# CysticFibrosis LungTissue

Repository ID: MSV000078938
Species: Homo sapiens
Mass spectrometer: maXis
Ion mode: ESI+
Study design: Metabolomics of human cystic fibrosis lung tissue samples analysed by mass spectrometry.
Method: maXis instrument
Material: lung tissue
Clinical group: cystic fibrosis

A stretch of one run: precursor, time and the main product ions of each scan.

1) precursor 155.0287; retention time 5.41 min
Peak m/z:
100.9922,110.0121,110.9748,119.0177,128.0235,128.9862,136.0130,145.0173,146.9959,153.0399
I(rel):
30.4,44.2,71.0,61.1,61.4,100.0,13.4,15.2,70.7,29.9

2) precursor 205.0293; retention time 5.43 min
Peak m/z:
113.0212,114.9969,128.9899,133.0075,139.0207,151.0194,161.0011,169.0059,177.0317,187.0195
I(rel):
23.0,87.6,11.3,100.0,12.1,18.1,15.7,21.8,15.1,24.5

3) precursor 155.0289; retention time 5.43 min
Peak m/z:
87.0125,100.9913,110.0125,110.9754,119.0177,128.0233,128.9868,145.0193,146.9962,153.0438
I(rel):
10.4,32.8,28.8,81.2,42.3,48.9,100.0,9.9,55.0,11.0

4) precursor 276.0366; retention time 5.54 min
Peak m/z:
152.9526,183.9847,198.9298,216.9411,227.9536,234.9511,236.9560,250.9663,252.9614,259.9556
I(rel):
13.5,11.8,32.9,36.4,14.1,100.0,16.2,12.1,19.3,12.1

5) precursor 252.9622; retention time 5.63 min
Peak m/z:
140.0015,195.9219,198.9297,213.9188,216.9434,218.9413,234.9513,235.9489,236.9507,252.9589
I(rel):
12.3,11.5,39.1,13.6,44.7,13.0,100.0,15.2,14.5,30.4

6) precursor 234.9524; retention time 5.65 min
Peak m/z:
152.9512,161.9584,168.9830,170.9624,198.9304,202.9293,208.9218,216.9392,221.9189,234.9511
I(rel):
15.1,14.8,10.3,13.8,19.1,10.3,13.2,24.6,10.2,100.0

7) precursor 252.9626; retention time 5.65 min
Peak m/z:
185.9187,186.0059,198.9318,200.9389,213.9257,216.9398,234.9512,236.9565,239.9411,252.9600
I(rel):
10.8,9.5,39.1,11.6,21.9,67.0,100.0,28.3,9.4,25.9

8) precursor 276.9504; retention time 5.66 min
Peak m/z:
180.9472,198.9293,199.9299,213.9228,216.9405,234.9529,235.9544,236.9494,252.9602,257.9690
I(rel):
37.0,28.5,14.0,14.9,43.6,100.0,13.0,33.3,14.2,27.5

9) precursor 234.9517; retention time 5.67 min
Peak m/z:
136.9295,143.9438,167.9163,170.9626,180.9167,198.9305,199.9312,212.9171,216.9412,234.9514
I(rel):
8.0,9.5,8.1,8.9,8.7,28.3,8.0,9.9,49.2,100.0

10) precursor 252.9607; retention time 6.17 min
Peak m/z:
158.9310,198.9292,213.9220,214.9228,216.9404,218.9366,234.9511,235.9490,236.9470,252.9580
I(rel):
20.4,35.0,11.1,10.5,52.3,14.6,100.0,20.1,13.7,35.7

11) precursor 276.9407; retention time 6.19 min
Peak m/z:
162.9375,180.9487,198.9294,216.9409,218.9413,221.9280,234.9510,235.9480,252.9626,257.9699
I(rel):
10.3,17.1,28.2,62.4,9.7,14.3,100.0,20.6,15.7,9.1

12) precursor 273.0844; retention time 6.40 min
Peak m/z:
110.0348,137.0446,158.9339,198.9285,216.9408,234.9532,239.9374,252.9671,260.9149,269.9180
I(rel):
7.8,100.0,9.6,23.9,20.8,49.0,7.4,15.6,8.8,16.9
